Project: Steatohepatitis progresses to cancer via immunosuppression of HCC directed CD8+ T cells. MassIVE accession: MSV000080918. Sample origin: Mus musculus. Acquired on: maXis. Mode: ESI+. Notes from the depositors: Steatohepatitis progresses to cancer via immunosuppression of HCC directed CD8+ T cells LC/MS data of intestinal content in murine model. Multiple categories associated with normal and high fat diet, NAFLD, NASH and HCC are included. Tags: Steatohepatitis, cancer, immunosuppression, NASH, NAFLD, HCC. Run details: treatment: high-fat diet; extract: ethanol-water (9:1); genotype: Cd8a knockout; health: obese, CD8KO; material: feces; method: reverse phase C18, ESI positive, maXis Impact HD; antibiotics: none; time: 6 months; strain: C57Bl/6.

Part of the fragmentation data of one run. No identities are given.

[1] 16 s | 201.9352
strong (>30%): 201.9346
medium (5-30%): 126.0220 158.1376
weak (<5%): 76.0385 115.0363 116.0675 142.9130

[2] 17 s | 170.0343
strong (>30%): 170.0339
medium (5-30%): 152.0244
weak (<5%): 84.0680 84.0774 109.0735 112.0777 123.0978 124.0797 126.0298 128.8419 141.0416 147.0257 151.0235 151.0528 151.0905 152.0962 153.1037 160.2016

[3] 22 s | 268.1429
strong (>30%): 137.0470
medium (5-30%): 132.0773 132.1020 138.0513
weak (<5%): 86.0959 110.0333 119.0378 136.0626 193.0350

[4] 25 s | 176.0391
strong (>30%): 165.0102 176.0366
medium (5-30%): 84.0448 85.0284 86.9930 95.0146 112.0229 119.0054 128.9873 129.0243 130.0314 130.0861 130.0940 130.9641 130.9855 130.9976 131.0160 131.0953 132.0099 146.9977 153.0410 156.9838 158.0938 159.0934 167.0237

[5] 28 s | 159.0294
strong (>30%): 159.0289
medium (5-30%): 80.0236 106.9899 113.9633 122.0073 126.0300 135.0013 141.9603
weak (<5%): 97.9694 131.9736 142.0399

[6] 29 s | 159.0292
strong (>30%): 159.0281
medium (5-30%): 98.9754 113.9613 116.9875 130.0311
weak (<5%): 97.9676

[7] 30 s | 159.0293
strong (>30%): 159.0299
medium (5-30%): 90.0183 95.0867 98.9761 115.9780 118.0941 119.9760 125.0047 127.9154 131.9777 134.9754 139.9617 147.0317
weak (<5%): 97.9694 141.9642

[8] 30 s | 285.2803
strong (>30%): 132.1061 257.2464 285.2804
medium (5-30%): 85.1018 86.0947 97.0921 103.0709 112.0809 118.1170 133.0502 142.9508 152.0302 160.0688 172.9471 185.9837 186.9538 191.1791 196.0215 203.9406 219.2099 225.1196 239.9931 247.0390 258.2494 263.8734 266.0937 275.2585 278.9565

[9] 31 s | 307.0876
strong (>30%): 83.0854 109.1010 130.0489 153.0407 245.2323 263.2393
medium (5-30%): 81.0352 84.0438 95.0843 97.1042 105.0663 115.0845 132.1000 147.1176 152.1540 163.1135 164.9874 167.1482 179.0501 238.0597 245.1181 261.2282 264.2399 276.0678 284.9790 290.0984 305.2411 307.0868

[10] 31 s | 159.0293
strong (>30%): 159.0281
medium (5-30%): 86.0966 98.9633 113.9638 123.1166 129.9820 131.9583 142.9617
weak (<5%): 115.9796

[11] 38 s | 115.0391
strong (>30%): 115.0399
medium (5-30%): 87.0446 93.0215

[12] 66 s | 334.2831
strong (>30%): 148.0271 151.1537 177.1741 193.1983 249.1816 291.2804 313.2226 332.2681 334.2822
medium (5-30%): 95.0849 97.0636 119.0835 137.1316 138.0981 149.0163 156.0196 171.1374 188.8819 205.0171 217.0640 222.0118 277.0818 289.2169 313.9644 314.2195 316.2589 319.2534 331.2294

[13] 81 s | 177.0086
strong (>30%): 98.9746 131.0051 134.9960 149.0133 167.0251 177.0101
medium (5-30%): 84.9578 99.9798 100.0822 116.0385 121.0299 151.0049 166.9757 174.1356

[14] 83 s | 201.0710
strong (>30%): 97.0751 201.0702
medium (5-30%): 86.0954 116.9841 122.9459 131.0704 146.9624 154.9750 158.9788 160.9693 167.0182 173.9885 176.0238 178.1081 179.0372 187.1169 188.1264 192.1233 195.0179 195.9663
weak (<5%): 196.1183

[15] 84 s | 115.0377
strong (>30%): 115.0370
medium (5-30%): 87.0456 96.0812

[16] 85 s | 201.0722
strong (>30%): 201.0712
medium (5-30%): 97.0779 110.0253 132.1035 140.9851 150.9617 177.9611 179.1239 187.1199 191.1092 195.0726

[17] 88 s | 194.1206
strong (>30%): 194.1190
medium (5-30%): 99.0817 120.0817 121.0799 134.9713 135.0446 136.9879 143.0029 152.0811 163.0609 164.9862 176.0311 192.1310
weak (<5%): 109.0969 113.0925 135.0042 148.9742 165.9802

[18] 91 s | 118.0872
strong (>30%): 118.0878
medium (5-30%): 118.1208

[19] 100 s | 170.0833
strong (>30%): 170.0827
medium (5-30%): 123.0786 124.0810 126.0264 139.0222 143.9965 159.0533
weak (<5%): 166.9982

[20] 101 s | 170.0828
strong (>30%): 170.0819
medium (5-30%): 98.0593 110.0651 111.0829 120.0239 123.0908 126.0828 130.0092 142.0867 147.0027 159.0546 167.0119 168.0663 168.0933

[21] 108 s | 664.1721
strong (>30%): 437.1572 566.1868 664.1738
medium (5-30%): 153.0677 171.0806 177.0501 213.1236 231.0466 259.1135 261.1360 293.1006 294.1147 297.9624 308.0748 329.2590 335.0746 368.1064 381.0312 407.9834 409.0116 418.0461 439.1500 471.3477 510.2687 535.1296 567.1904 568.1899 585.2007

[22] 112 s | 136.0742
strong (>30%): 136.0748
medium (5-30%): 115.0452 117.0360 124.0491

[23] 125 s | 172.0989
strong (>30%): 172.1004
medium (5-30%): 83.0505 84.9608 88.0122 107.0704 109.0858 126.0967 130.0131 137.1358 139.0159 143.0393 150.0113 150.1346 150.8534 151.0173 152.0401 154.0904 162.0069 167.0110
weak (<5%): 149.9283

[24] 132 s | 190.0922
strong (>30%): 144.1027 190.0911
medium (5-30%): 88.0222 89.0125 98.9772 101.0460 113.0544 116.9912 121.9756 132.0149 137.0950 139.9799 145.0023 146.0164 149.0113 155.1065 160.0962 162.9770 166.9589 172.0951 173.0684 174.0624 185.0487

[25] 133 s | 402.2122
strong (>30%): 202.1093 402.2097
medium (5-30%): 123.1168 127.0819 128.0648 131.0838 138.0571 145.0440 162.0482 162.0822 164.9940 169.0534 203.1129 214.1024 249.0947 250.0760 251.0375 275.1019 316.0888 321.2096 340.1997 342.1183 382.0341 385.2627 386.0893 387.2681 387.8386 400.2070

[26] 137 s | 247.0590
strong (>30%): 123.0940 247.0582
medium (5-30%): 78.9652 131.0046 141.0928 143.0636 150.0197 151.0774 167.0201 168.0886 168.9654 181.0234 185.0438 187.1058 205.1239 219.0194 221.0610 224.1496 232.0615
weak (<5%): 96.0655

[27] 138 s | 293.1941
strong (>30%): 293.1937
medium (5-30%): 75.0471 102.0930 123.1176 145.0523 160.0801 162.0788 171.0984 181.0895 193.1422 195.0796 201.0985 202.1125 216.1184 219.1890 225.8683 227.9624 233.0830 243.1413 245.1641 249.0258 262.1596 287.1383
weak (<5%): 162.1365 193.9361

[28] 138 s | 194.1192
strong (>30%): 194.1212
medium (5-30%): 76.0378 81.0707 84.9583 91.0522 111.0810 116.9634 134.8231 135.0442 147.0331 149.0940 151.9806 166.9826 167.0252 169.1078 170.9563 176.0774 190.0058
weak (<5%): 122.1089 164.9832

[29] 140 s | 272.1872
strong (>30%): 86.0954 171.1241 272.1877
medium (5-30%): 120.0849 123.0904 126.0312 135.0799 139.1793 140.0768 140.8516 147.1170 156.0999 158.0931 165.0676 169.0172 176.9726 179.1489 184.0877 202.1083 212.2022 216.9543 227.7565 233.0343 244.0517 260.0617 261.1655 263.0407

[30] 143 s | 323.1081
strong (>30%): 146.0963 192.1058
medium (5-30%): 86.0972 86.9874 105.0719 117.0916 120.0812 142.9397 147.0951 162.0305 193.1008 202.1108 204.0452 211.1461 215.0611 234.1274 235.1179 241.0266 261.1303 263.1440 269.1041 277.1067 278.0479 286.1493 304.1277 305.9023 307.0259 321.1905

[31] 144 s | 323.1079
strong (>30%): 146.0974 192.1038
medium (5-30%): 81.0682 86.0067 109.0747 119.0862 120.0798 127.0897 132.0164 137.1402 149.0498 164.1158 165.1286 172.9533 193.1402 201.0521 215.0654 226.1483 227.0376 246.9902 251.1384 260.0488 270.9537 275.6977 281.2544 292.1101 321.1852 323.1074

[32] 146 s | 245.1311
strong (>30%): 245.1308
medium (5-30%): 86.0974 97.0766 98.9831 105.0567 107.0515 122.1055 126.0285 131.0023 131.0522 149.0139 150.9704 153.0078 217.9995
weak (<5%): 181.0928 193.0361 202.1662

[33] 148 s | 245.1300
strong (>30%): 245.1295
medium (5-30%): 87.0975 97.0741 98.0820 103.0527 134.9576 154.0801 182.1237 185.0112 206.0538 213.8624 225.0365
weak (<5%): 132.0502 137.0479 187.0392 198.9885 228.0387

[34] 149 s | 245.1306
strong (>30%): 245.1299
medium (5-30%): 86.0949 97.0763 129.0562 165.1308 198.1435 240.0835
weak (<5%): 121.0650 127.0878 209.0477 226.1262

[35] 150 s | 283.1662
strong (>30%): 283.1693
medium (5-30%): 95.0851 109.0988 151.1195 190.9713 207.0946 223.1489 224.1524 229.1284 257.2478 263.2427 265.1570
weak (<5%): 97.0949 145.0356 149.1303 156.0774 158.9743 160.9726 164.0917 177.1384 180.0497 190.0250 201.0478 223.0891 243.2409 247.0868 247.2538 257.2203

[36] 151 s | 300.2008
strong (>30%): 300.2009
medium (5-30%): 85.0983 99.0435 102.0906 112.0274 121.0321 123.1139 130.0475 143.0960 150.0833 159.0657 171.1347 179.0277 188.0513 193.1412 203.1192 204.1169 234.1796 239.2467 243.1430 245.0037 249.9608 250.0655 250.1586 253.0968 257.2466 263.9704 272.1124

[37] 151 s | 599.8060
strong (>30%): 101.0662 194.0922 211.1606 271.1517 322.3980 323.1816 344.1820 456.3757 480.8784 533.7881 571.8109
medium (5-30%): 129.1043 159.0742 181.1611 183.1495 184.0716 213.1249 235.0966 256.0863 279.1104 301.0132 337.2005 356.1930 423.2020 434.2342 473.2088 500.2263 560.7636

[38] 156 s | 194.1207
strong (>30%): 120.0822 194.1191
medium (5-30%): 135.0419 136.0450 137.0501 147.9892 148.9800 149.0030 161.0561 164.9868 177.0043 178.0868 191.7882

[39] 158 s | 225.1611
strong (>30%): 225.1622
medium (5-30%): 116.9902 130.0047 131.9735 151.0760 155.9914 162.0371 164.9873 182.9494 182.9855 200.9635 202.8863 202.9913 214.9989

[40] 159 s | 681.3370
strong (>30%): 344.1817 542.2914 681.3400
medium (5-30%): 88.0379 119.0539 133.0676 136.0775 183.1540 202.1096 211.1440 226.1633 230.1408 279.0988 284.1749 364.1920 406.1035 409.2530 420.2452 477.6613 515.1551 542.3915 571.1689 605.5518 612.3481 617.3300 630.8224 672.8194 678.3130

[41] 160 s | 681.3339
strong (>30%): 681.3362
medium (5-30%): 84.0790 121.0373 129.1049 136.0748 184.1541 185.1334 207.0038 207.1230 251.1059 279.0940 292.1754 309.2111 335.0343 339.2385 342.1396 344.1815 379.1972 385.2650 472.2634 502.2287 542.2877 606.7922 615.7272 617.3304 644.3395 647.7734 679.3060

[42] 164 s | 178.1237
strong (>30%): 178.1242
medium (5-30%): 91.0524 98.9775 116.9718 119.0506 149.0188 162.0948 167.0177 172.9855 175.0654
weak (<5%): 107.0118

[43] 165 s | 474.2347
strong (>30%): 474.2342
medium (5-30%): 99.0473 123.1160 129.1087 151.0331 159.0300 159.0698 199.1797 203.0598 215.1456 216.1266 241.1348 242.1358 246.9772 260.1147 261.1220 262.1291 278.1692 304.0467 315.0270 348.1854 350.0792 373.0974 387.7299 424.1753 433.7893 456.9713 459.2816

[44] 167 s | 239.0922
strong (>30%): 239.0912
medium (5-30%): 83.0863 95.0969 98.9734 103.0056 112.0256 137.0969 157.1337 158.0027 192.0012 195.0078 197.1201 204.1256 215.9478 223.1460 224.0908
weak (<5%): 198.9934

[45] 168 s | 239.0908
strong (>30%): 239.0901
medium (5-30%): 97.1003 112.0302 117.0558 128.9650 131.0038 153.0495 163.0728 175.1227 176.0729 182.0072 183.1034 203.1346 205.1175 206.1346 226.0695 229.0632

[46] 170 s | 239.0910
strong (>30%): 239.0904
medium (5-30%): 83.0873 107.0708 120.0804 149.0168 158.0154 158.9942 163.0743 165.1661 185.0822 195.0104 198.9677 216.1361 216.9992 220.1443 221.1553

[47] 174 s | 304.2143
strong (>30%): 85.0282 304.2118
medium (5-30%): 84.0431 103.0384 104.0416 112.0504 123.1021 125.0953 145.0526 147.1156 154.0879 177.0096 188.0673 197.0251 210.0883 214.9853 219.0171 223.0100 227.1287 237.1570 237.7941 239.0379 244.0217 259.1058 285.2105 288.9785

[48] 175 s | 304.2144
strong (>30%): 246.9780 304.2167
medium (5-30%): 86.9771 99.0816 119.0669 124.1144 131.0025 137.0100 146.0631 149.0117 150.0579 158.0813 161.0409 169.1344 193.1427 197.1187 211.0802 223.1413 247.9941 249.2859 257.2443 263.0173 266.9645 280.0440 285.2825 287.1522 301.1799

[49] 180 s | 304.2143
strong (>30%): 304.2117
medium (5-30%): 83.0839 85.0276 103.0446 120.0789 144.1056 145.0558 164.0723 171.0765 190.0032 191.0280 215.0276 223.1510 227.1326 228.0075 231.1238 233.8261 240.2002 242.1364 262.9861 274.9829 279.1479 285.2769 286.2804 286.9695 291.2661 302.1475 302.1684

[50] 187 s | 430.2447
strong (>30%): 216.1276
medium (5-30%): 86.0940 97.0661 99.0531 115.0375 122.0589 123.1163 158.0426 159.0616 169.0770 173.0069 197.0093 217.1347 218.1365 228.1262 257.0821 265.1611 265.9163 280.1266 311.1793 329.2001 330.1244 339.2328 340.0504 347.9922 417.1915 420.2849 428.2164

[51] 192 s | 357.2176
strong (>30%): 202.1118 250.1563 265.2548 357.2169
medium (5-30%): 81.0562 98.0207 115.0429 123.1154 145.0539 153.1226 166.9745 191.0637 193.1388 197.7923 216.1304 217.1218 241.1665 245.2356 247.2456 251.1649 263.2431 264.2479 274.0556 291.1995 326.1150 332.2216 338.2250 352.3803
